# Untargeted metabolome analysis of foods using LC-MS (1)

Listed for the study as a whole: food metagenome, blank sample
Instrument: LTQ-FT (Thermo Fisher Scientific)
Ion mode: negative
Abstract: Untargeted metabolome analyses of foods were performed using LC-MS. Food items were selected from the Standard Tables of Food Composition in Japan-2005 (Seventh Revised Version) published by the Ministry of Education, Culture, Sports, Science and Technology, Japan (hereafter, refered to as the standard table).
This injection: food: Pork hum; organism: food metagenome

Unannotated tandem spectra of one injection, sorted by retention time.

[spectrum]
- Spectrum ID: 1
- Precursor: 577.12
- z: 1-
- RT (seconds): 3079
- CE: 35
质荷比,相对强度
167.04,108
193.07,231
235.15,146
261.11,195
279.02,112
305.06,87
323.05,82
365.00,113
382.95,642
401.09,86
409.00,888
410.08,78
516.97,999
518.05,245

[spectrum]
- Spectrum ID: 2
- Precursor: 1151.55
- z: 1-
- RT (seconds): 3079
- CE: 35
质荷比,相对强度
588.70,145
745.67,123
818.40,260
899.10,125
903.54,176
910.91,228
926.56,289
928.61,209
944.66,144
970.65,298
1092.43,163
1127.20,355
1129.95,630
1133.37,999

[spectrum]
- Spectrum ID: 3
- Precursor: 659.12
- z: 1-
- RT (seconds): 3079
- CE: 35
质荷比,相对强度
207.16,185
235.08,562
261.25,38
279.03,240
322.97,203
391.22,60
446.99,367
491.01,999
509.22,109
614.87,40
628.48,60
635.90,120
640.25,145
641.27,65

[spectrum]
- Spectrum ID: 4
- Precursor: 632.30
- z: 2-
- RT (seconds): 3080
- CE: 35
质荷比,相对强度
609.43,999

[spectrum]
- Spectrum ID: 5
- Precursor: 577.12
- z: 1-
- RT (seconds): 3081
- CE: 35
质荷比,相对强度
193.01,270
235.20,150
261.08,180
279.06,182
323.09,115
365.01,103
382.99,546
384.04,75
401.12,132
408.93,999
409.91,75
433.15,74
517.00,979
518.10,176

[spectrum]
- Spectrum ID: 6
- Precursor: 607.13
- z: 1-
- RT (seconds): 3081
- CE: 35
质荷比,相对强度
193.08,237
197.15,193
217.14,256
261.15,734
265.08,794
309.02,562
349.32,153
353.01,317
368.96,160
408.89,691
413.01,916
431.04,565
547.03,999
584.35,162

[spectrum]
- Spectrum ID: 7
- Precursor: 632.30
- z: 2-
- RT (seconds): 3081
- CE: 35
质荷比,相对强度
609.45,999

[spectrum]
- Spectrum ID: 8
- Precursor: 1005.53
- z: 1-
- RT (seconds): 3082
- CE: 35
质荷比,相对强度
657.53,213
673.32,999
673.96,202
767.64,254
838.56,418
860.57,601
861.33,147
866.37,447
875.40,771
884.71,504
931.73,367
979.98,192
983.18,762
987.07,545

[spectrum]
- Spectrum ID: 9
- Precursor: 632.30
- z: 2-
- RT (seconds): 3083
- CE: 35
质荷比,相对强度
609.38,999
1057.58,34

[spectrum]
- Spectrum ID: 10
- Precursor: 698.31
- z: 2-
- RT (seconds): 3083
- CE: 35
质荷比,相对强度
439.43,32
536.40,34
566.22,63
606.47,39
645.37,60
654.43,368
667.53,89
674.78,269
675.39,455
679.32,53
680.39,33
1291.53,73
1351.59,999

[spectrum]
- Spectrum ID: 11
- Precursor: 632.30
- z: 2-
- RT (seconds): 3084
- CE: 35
质荷比,相对强度
609.44,999

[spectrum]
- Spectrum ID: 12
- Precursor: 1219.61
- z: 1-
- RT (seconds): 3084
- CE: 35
质荷比,相对强度
603.55,68
747.62,91
765.62,216
849.48,250
867.81,151
879.50,191
905.38,70
923.57,999
995.49,159
1011.54,449
1029.74,68
1073.49,112
1157.51,513
1201.53,819

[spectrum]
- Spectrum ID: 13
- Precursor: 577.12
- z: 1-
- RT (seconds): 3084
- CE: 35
质荷比,相对强度
193.05,237
235.12,118
261.13,278
279.07,149
339.06,89
365.00,171
383.06,624
384.10,126
401.11,159
408.91,900
433.14,97
473.06,108
516.99,999
517.98,255

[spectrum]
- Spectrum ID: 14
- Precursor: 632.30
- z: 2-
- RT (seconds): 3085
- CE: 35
质荷比,相对强度
609.43,999

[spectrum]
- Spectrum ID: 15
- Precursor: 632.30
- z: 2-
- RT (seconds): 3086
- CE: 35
质荷比,相对强度
609.42,999

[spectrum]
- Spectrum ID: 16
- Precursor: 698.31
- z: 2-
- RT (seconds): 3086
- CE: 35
质荷比,相对强度
439.40,78
469.33,65
536.40,57
566.15,142
645.31,116
654.33,521
667.52,307
668.63,64
674.51,199
675.28,843
679.49,169
680.50,95
1291.55,105
1351.52,999

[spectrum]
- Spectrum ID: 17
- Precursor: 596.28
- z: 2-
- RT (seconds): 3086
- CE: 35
质荷比,相对强度
536.34,128
573.31,999

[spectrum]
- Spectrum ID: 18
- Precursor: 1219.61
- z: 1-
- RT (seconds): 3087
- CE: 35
质荷比,相对强度
603.58,93
765.47,390
833.53,85
849.47,238
861.51,93
879.58,261
905.44,91
923.61,999
995.53,152
1011.57,506
1029.56,80
1073.68,96
1157.65,641
1201.53,849

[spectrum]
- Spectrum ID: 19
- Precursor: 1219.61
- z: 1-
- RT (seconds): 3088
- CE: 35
质荷比,相对强度
603.50,153
765.52,243
833.44,104
849.44,122
879.57,176
923.49,999
995.42,175
1011.58,373
1055.49,64
1073.71,78
1157.55,498
1175.55,58
1196.70,56
1201.52,654

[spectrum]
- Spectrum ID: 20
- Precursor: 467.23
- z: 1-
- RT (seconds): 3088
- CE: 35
质荷比,相对强度
263.17,415
329.28,232
337.20,999
338.23,42
367.31,39
375.26,35
393.30,327
449.29,71

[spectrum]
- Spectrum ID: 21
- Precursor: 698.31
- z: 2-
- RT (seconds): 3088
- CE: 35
质荷比,相对强度
439.37,262
469.38,109
536.31,145
566.40,202
645.44,141
654.33,692
667.50,386
668.43,126
674.49,653
675.40,827
679.37,366
680.41,138
1291.60,101
1351.57,999

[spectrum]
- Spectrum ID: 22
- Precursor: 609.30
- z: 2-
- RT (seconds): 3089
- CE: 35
质荷比,相对强度
528.62,136
578.65,73
600.63,62
911.57,70
923.48,57
1039.56,107
1040.60,61
1057.58,999
1058.57,719

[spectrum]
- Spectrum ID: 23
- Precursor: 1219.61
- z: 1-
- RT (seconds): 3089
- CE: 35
质荷比,相对强度
603.49,101
765.54,242
849.46,200
879.61,147
923.51,999
924.56,294
995.69,140
1011.54,346
1012.56,149
1073.50,124
1157.55,652
1158.69,251
1201.57,554
1202.60,238

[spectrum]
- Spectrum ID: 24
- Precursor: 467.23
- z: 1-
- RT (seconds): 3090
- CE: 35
质荷比,相对强度
263.08,475
311.30,31
329.40,234
337.19,999
338.28,46
367.24,36
375.35,32
393.25,322
449.24,55

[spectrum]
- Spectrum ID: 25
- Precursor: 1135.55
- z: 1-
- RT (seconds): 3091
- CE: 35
质荷比,相对强度
471.63,118
649.72,99
702.53,153
764.53,104
792.52,200
972.51,273
999.82,344
1012.28,111
1020.39,102
1073.58,128
1075.30,164
1111.15,234
1113.03,999
1117.26,303

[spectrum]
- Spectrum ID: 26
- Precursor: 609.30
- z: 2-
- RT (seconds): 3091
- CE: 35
质荷比,相对强度
505.36,31
528.36,144
536.67,38
600.46,47
911.62,32
912.62,43
923.43,62
1039.62,58
1057.56,999
1058.66,467

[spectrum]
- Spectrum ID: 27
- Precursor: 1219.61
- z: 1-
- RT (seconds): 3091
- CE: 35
质荷比,相对强度
765.61,267
849.61,246
879.56,184
905.45,151
923.54,999
924.61,430
995.63,164
1011.61,562
1012.73,149
1073.57,104
1157.59,732
1158.60,275
1201.52,870
1202.54,398

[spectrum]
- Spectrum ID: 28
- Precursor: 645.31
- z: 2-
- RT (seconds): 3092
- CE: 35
质荷比,相对强度
615.48,394
624.51,999
1087.57,49

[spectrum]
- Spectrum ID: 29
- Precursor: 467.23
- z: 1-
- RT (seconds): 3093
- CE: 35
质荷比,相对强度
263.11,426
329.37,208
337.25,999
338.24,47
367.20,33
393.35,338
449.24,69

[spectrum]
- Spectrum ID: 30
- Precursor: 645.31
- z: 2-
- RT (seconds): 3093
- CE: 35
质荷比,相对强度
615.37,332
615.97,83
624.51,999
1087.57,37

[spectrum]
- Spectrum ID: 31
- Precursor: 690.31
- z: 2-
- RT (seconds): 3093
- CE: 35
质荷比,相对强度
497.46,79
607.44,132
627.09,49
639.32,70
645.37,194
646.35,473
660.04,74
667.18,999
667.91,111
669.40,177
671.28,110
672.16,59
675.36,57
1335.51,720

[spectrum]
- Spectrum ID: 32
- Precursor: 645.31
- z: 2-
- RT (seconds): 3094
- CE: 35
质荷比,相对强度
615.40,263
616.01,124
624.61,999
625.52,32
1087.54,32

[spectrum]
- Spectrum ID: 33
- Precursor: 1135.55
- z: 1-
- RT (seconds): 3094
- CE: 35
质荷比,相对强度
477.07,198
706.73,184
792.65,183
801.44,198
862.46,239
895.68,268
923.87,194
991.56,251
1067.34,220
1071.22,256
1077.57,177
1096.65,750
1116.65,999
1117.60,445

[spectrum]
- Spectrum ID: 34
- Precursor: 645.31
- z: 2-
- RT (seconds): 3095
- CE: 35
质荷比,相对强度
615.46,404
624.51,999
1087.61,42
1231.70,34

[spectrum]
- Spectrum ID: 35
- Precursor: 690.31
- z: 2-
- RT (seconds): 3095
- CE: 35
质荷比,相对强度
598.39,70
618.49,72
637.35,46
644.23,50
645.28,160
646.37,827
647.00,162
667.26,999
668.28,56
669.40,153
671.67,79
1275.57,247
1333.80,45
1335.61,873

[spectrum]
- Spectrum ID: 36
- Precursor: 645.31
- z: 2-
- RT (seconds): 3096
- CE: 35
质荷比,相对强度
615.56,395
624.62,999

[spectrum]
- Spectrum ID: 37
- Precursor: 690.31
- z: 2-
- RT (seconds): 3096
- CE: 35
质荷比,相对强度
616.57,32
631.08,47
637.34,44
645.43,149
646.48,334
647.58,35
667.29,999
668.97,33
670.04,35
1275.68,37
1335.54,422
1336.63,92

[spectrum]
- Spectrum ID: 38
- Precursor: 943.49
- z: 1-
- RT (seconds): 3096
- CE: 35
质荷比,相对强度
453.53,48
473.47,97
585.49,82
605.42,263
673.54,167
719.54,138
763.53,999
781.54,44
796.34,48
856.72,36
881.66,64
899.02,68
920.71,92
925.52,80

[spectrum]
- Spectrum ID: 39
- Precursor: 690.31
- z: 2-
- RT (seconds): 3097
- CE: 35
质荷比,相对强度
607.44,37
631.12,31
637.15,54
644.06,50
645.43,72
646.39,352
667.30,999
669.40,68
670.90,35
671.81,47
672.42,65
1275.57,65
1335.56,598

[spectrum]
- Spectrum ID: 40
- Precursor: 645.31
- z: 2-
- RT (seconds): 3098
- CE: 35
质荷比,相对强度
615.57,410
624.60,999
625.51,38

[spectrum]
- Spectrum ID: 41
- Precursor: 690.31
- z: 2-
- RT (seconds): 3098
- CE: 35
质荷比,相对强度
631.20,32
637.42,81
645.42,339
646.36,402
667.34,999
669.68,75
1275.55,53
1335.62,494
1336.71,127

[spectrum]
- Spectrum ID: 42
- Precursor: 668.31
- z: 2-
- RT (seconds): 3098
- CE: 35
质荷比,相对强度
329.27,40
645.35,999
646.11,163

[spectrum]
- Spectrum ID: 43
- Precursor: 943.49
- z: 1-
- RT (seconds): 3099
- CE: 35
质荷比,相对强度
425.50,73
473.45,185
585.60,130
605.40,424
673.64,246
675.42,67
701.51,66
719.53,160
737.46,68
745.43,67
763.48,999
781.49,172
881.48,83
920.77,88

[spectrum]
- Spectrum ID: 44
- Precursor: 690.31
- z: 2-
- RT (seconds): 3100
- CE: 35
质荷比,相对强度
631.38,34
637.26,87
645.47,191
646.35,355
647.01,40
667.30,999
668.13,42
669.28,74
1275.57,68
1335.64,491
1336.64,90

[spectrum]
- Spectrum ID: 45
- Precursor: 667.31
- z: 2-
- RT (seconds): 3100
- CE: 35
质荷比,相对强度
329.35,461
499.23,109
591.24,125
607.00,190
623.18,290
637.36,243
643.63,530
644.42,196
645.46,999
646.48,726
647.90,272
649.31,326
658.36,181
879.78,120

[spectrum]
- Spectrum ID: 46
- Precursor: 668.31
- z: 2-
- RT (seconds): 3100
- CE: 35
质荷比,相对强度
645.41,999
646.45,70
649.52,68
650.35,43

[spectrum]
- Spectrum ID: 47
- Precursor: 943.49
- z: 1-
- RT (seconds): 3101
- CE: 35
质荷比,相对强度
453.37,75
473.44,123
569.64,43
587.34,56
605.46,247
673.48,229
701.60,43
719.56,82
763.43,999
781.44,56
787.74,53
899.47,49
912.13,66
925.51,43

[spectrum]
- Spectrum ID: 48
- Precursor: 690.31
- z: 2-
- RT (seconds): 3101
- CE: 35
质荷比,相对强度
598.51,32
637.85,43
646.29,355
646.95,243
667.48,999
1275.51,49
1276.65,59
1335.58,520
1336.60,339
1337.63,66

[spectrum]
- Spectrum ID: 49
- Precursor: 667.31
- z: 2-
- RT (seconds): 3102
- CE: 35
质荷比,相对强度
329.33,164
623.28,98
634.31,114
636.96,475
643.62,142
644.46,180
645.46,999
646.48,463
647.95,155
648.82,209
649.67,249
993.62,82
1215.64,87
1253.49,83

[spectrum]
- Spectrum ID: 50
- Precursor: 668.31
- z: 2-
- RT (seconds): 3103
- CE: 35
质荷比,相对强度
329.30,31
645.36,999
646.08,270
647.18,68
649.36,63

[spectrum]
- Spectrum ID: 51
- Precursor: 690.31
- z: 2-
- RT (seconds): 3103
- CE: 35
质荷比,相对强度
607.65,52
637.57,67
645.37,40
646.60,493
667.50,999
669.56,42
1275.57,63
1276.71,36
1335.60,528
1336.61,376

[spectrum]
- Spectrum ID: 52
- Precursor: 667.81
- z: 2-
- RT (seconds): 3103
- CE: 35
质荷比,相对强度
329.38,91
472.97,45
607.35,35
627.30,37
636.01,43
637.85,133
644.26,149
645.42,999
646.31,114
647.01,50
649.26,106
650.30,98

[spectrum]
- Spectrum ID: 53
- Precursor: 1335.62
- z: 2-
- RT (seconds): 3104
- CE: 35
质荷比,相对强度
863.52,146
881.41,155
925.45,212
967.57,195
1009.64,223
1025.60,241
1027.55,223
1043.57,235
1171.56,515
1189.55,999
1231.50,308
1275.48,474
1293.56,733
1317.51,514

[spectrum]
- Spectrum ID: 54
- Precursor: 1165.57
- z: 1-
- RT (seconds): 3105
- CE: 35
质荷比,相对强度
581.46,90
774.31,118
919.63,110
1080.46,130
1120.81,234
1128.78,100
1133.65,117
1139.26,85
1140.97,94
1143.22,999
1144.39,104
1147.37,223
1148.36,131
1150.65,115

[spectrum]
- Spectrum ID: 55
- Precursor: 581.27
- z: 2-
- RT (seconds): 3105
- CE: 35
质荷比,相对强度
558.30,999

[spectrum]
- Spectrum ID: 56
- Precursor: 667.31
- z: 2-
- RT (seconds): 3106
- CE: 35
质荷比,相对强度
329.35,540
395.09,235
429.42,169
623.44,189
629.00,177
634.97,265
636.94,307
644.00,631
645.36,999
646.41,779
649.26,462
657.88,309
957.45,143
1289.03,152

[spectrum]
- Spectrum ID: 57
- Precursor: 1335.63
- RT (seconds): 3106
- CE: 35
质荷比,相对强度
881.45,123
925.56,115
967.49,324
1009.62,175
1025.60,282
1027.56,147
1043.55,170
1171.54,509
1189.51,999
1231.60,285
1275.50,523
1293.59,858
1316.73,148
1317.57,385

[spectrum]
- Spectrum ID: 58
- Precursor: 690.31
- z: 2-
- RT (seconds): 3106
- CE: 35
质荷比,相对强度
637.30,74
637.92,37
646.55,550
667.44,999
1275.63,84
1335.57,622
1336.57,380

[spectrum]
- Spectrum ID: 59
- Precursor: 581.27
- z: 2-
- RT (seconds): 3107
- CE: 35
质荷比,相对强度
558.31,999

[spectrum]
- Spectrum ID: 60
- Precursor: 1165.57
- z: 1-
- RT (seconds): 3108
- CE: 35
质荷比,相对强度
653.48,59
793.92,79
1074.18,109
1085.19,130
1094.36,149
1105.66,40
1112.48,41
1120.52,199
1121.67,197
1134.43,135
1142.83,999
1143.84,233
1144.50,52
1147.65,129

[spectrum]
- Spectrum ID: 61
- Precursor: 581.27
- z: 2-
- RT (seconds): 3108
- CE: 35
质荷比,相对强度
558.35,999

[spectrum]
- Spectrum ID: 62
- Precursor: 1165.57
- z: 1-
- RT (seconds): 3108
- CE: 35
质荷比,相对强度
443.31,190
921.45,120
1005.98,999
1037.93,278
1069.68,244
1079.19,228
1099.91,210
1108.16,237
1116.76,97
1117.87,285
1118.61,157
1120.98,206
1143.55,231
1144.18,169

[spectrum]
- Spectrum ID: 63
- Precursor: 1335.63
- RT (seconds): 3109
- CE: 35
质荷比,相对强度
881.32,80
925.58,103
967.45,247
1009.53,181
1025.51,214
1027.51,162
1043.48,220
1147.39,78
1171.61,470
1189.59,999
1231.57,305
1275.53,420
1293.52,753
1317.42,464

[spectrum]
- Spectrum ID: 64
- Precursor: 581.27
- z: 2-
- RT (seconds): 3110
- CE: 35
质荷比,相对强度
558.29,999

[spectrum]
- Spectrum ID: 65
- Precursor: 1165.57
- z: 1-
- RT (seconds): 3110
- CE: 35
质荷比,相对强度
993.86,178
1062.51,536
1079.59,395
1111.71,331
1116.34,338
1121.21,327
1122.20,255
1129.39,580
1134.37,630
1142.98,999
1143.87,230
1144.68,274
1146.57,945
1147.30,556

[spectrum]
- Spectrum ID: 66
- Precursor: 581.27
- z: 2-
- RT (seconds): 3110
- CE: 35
质荷比,相对强度
558.37,999

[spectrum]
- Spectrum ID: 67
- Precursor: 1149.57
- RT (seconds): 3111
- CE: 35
质荷比,相对强度
883.52,184
918.11,152
963.69,323
973.15,195
986.78,174
989.39,171
1082.19,999
1100.67,172
1107.73,324
1111.95,174
1117.58,370
1129.96,185
1130.69,519
1131.34,636

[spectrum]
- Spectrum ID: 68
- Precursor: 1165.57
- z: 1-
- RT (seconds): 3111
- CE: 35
质荷比,相对强度
824.59,79
1002.57,76
1006.00,999
1060.22,189
1101.56,115
1103.55,94
1107.53,144
1117.81,231
1118.64,141
1121.62,87
1123.63,134
1135.52,130
1144.06,452
1147.94,481

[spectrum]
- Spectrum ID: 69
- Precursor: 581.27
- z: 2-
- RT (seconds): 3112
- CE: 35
质荷比,相对强度
558.35,999

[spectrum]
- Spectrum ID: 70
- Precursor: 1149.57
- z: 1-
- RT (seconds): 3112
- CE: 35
质荷比,相对强度
911.38,353
943.47,492
944.63,496
967.95,309
1032.53,292
1043.49,402
1045.70,303
1099.71,261
1100.49,245
1118.31,506
1119.48,319
1127.54,745
1131.48,999
1132.95,320

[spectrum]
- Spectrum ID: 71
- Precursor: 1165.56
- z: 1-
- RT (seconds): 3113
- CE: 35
质荷比,相对强度
760.99,60
884.57,57
1005.98,999
1063.34,119
1065.93,136
1090.04,225
1103.73,83
1117.67,139
1122.81,96
1141.69,201
1143.72,356
1144.82,238
1148.08,451
1151.17,70

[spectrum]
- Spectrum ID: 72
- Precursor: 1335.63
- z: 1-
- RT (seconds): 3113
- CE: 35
质荷比,相对强度
967.51,321
1025.57,208
1026.64,191
1043.53,193
1171.55,535
1172.65,285
1189.52,999
1190.48,422
1231.59,244
1275.62,290
1293.64,737
1294.57,331
1317.48,487
1318.53,263

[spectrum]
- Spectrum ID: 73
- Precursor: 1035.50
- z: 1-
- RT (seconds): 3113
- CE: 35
质荷比,相对强度
519.64,31
551.31,999
917.19,59
948.09,55
951.17,118
955.57,265
964.74,32
973.60,44
977.79,53
991.10,135
999.67,101
1013.17,415
1017.01,31
1020.78,88

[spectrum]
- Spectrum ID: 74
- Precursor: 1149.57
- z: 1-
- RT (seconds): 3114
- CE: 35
质荷比,相对强度
726.98,259
945.05,233
987.24,371
989.36,231
1002.59,340
1010.26,473
1071.57,504
1089.65,209
1100.66,447
1119.65,374
1122.13,342
1123.07,415
1130.80,999
1131.77,799

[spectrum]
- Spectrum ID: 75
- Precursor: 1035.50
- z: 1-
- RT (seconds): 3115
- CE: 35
质荷比,相对强度
409.15,65
551.43,999
772.25,31
843.23,70
896.57,56
955.62,365
991.39,33
999.31,58
1004.35,62
1006.28,57
1013.27,138
1017.05,127
1017.74,71

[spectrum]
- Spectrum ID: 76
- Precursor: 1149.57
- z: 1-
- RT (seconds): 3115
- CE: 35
质荷比,相对强度
886.41,244
913.44,344
915.29,305
1083.56,470
1088.64,296
1091.87,295
1117.57,321
1118.31,198
1119.69,581
1128.14,999
1130.06,590
1131.58,498
1132.46,380
1133.51,284

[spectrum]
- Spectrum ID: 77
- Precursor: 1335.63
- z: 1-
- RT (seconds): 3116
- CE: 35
质荷比,相对强度
967.53,327
1009.51,278
1025.59,245
1043.49,258
1171.53,550
1172.54,268
1189.53,999
1190.63,536
1231.59,185
1275.64,421
1293.55,802
1294.63,453
1317.53,576
1318.65,235

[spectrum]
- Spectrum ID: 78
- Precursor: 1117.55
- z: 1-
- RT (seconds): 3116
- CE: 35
质荷比,相对强度
587.30,91
605.53,254
719.61,221
763.52,357
809.58,115
869.53,85
907.57,192
924.98,92
925.59,733
967.55,999
985.62,122
1013.55,309
1075.64,160
1099.75,141

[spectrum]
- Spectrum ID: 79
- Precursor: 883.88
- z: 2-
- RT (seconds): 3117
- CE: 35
质荷比,相对强度
643.44,132
700.44,53
758.59,329
767.62,39
809.52,56
860.12,214
866.11,999
869.22,127
874.91,290
875.56,75
1088.43,72
1106.39,37
1291.58,38
1517.74,37

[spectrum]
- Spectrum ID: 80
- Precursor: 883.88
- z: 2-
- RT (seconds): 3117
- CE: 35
质荷比,相对强度
643.45,130
645.47,42
700.48,55
758.38,118
759.04,209
767.74,85
809.36,66
810.14,68
860.22,198
866.21,999
867.04,125
869.15,121
875.08,755
1088.44,59

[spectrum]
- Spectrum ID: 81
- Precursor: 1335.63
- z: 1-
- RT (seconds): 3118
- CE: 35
质荷比,相对强度
881.59,240
967.54,293
1009.55,193
1025.57,241
1171.57,620
1172.65,272
1189.54,999
1190.55,634
1231.43,225
1275.59,441
1293.60,859
1294.57,413
1317.44,438
1318.49,213

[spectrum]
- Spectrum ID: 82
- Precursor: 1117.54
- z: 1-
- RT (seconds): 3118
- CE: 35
质荷比,相对强度
587.44,140
605.47,170
719.35,238
749.55,95
763.55,300
767.67,107
869.61,106
881.45,137
907.23,133
925.54,974
967.58,999
1013.61,129
1057.49,105
1075.63,142

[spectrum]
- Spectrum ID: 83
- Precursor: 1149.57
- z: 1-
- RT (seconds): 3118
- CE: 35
质荷比,相对强度
871.80,142
915.55,165
988.88,264
989.91,143
994.44,140
1093.18,225
1096.85,122
1106.63,183
1120.60,153
1126.78,134
1128.21,137
1131.63,189
1132.61,999
1133.63,190

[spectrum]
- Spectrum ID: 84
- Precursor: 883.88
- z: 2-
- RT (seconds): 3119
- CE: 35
质荷比,相对强度
643.41,170
644.46,53
700.57,54
710.14,49
758.65,485
767.31,61
809.65,132
860.19,312
865.93,695
866.54,860
869.28,179
875.04,999
1088.38,90
1089.44,55

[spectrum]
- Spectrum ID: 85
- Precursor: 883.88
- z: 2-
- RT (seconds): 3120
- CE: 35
质荷比,相对强度
643.41,106
700.58,47
749.54,39
758.57,405
767.35,48
809.39,59
810.12,48
860.18,244
866.09,999
869.10,167
874.89,369
875.58,62
1088.46,81
1106.29,39

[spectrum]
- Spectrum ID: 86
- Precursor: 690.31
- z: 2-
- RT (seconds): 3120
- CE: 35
质荷比,相对强度
517.57,51
598.65,33
637.39,70
645.23,40
646.39,539
667.20,767
669.29,36
671.65,33
1275.62,114
1335.59,999

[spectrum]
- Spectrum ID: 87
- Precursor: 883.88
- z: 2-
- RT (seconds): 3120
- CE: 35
质荷比,相对强度
643.42,102
644.46,37
758.73,224
759.46,51
767.56,47
809.63,50
810.56,45
860.28,139
861.00,39
866.23,746
867.14,223
869.14,135
875.19,999
1088.41,50

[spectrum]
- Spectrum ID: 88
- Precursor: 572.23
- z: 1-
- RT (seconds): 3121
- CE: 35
质荷比,相对强度
449.40,101
474.40,61
492.30,999
511.25,40
529.27,86

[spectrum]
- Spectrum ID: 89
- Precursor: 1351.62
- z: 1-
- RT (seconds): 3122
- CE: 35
质荷比,相对强度
877.49,85
925.40,110
949.43,87
967.44,215
991.41,69
1025.51,134
1043.52,144
1187.56,377
1189.65,107
1205.57,965
1247.52,346
1291.55,621
1309.56,999
1333.45,202

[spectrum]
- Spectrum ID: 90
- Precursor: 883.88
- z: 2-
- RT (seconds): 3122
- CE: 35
质荷比,相对强度
643.39,91
749.45,39
758.46,167
759.21,190
801.35,43
809.64,72
857.08,40
860.18,194
866.23,999
868.86,92
869.47,75
874.87,490
875.60,257
1088.47,57

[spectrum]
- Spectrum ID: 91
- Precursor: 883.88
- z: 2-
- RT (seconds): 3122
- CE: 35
质荷比,相对强度
643.39,148
700.55,43
710.02,41
758.62,337
809.58,83
859.90,151
860.53,60
866.12,999
868.91,141
874.89,363
875.54,40
1088.35,65
1106.42,43
1517.57,35
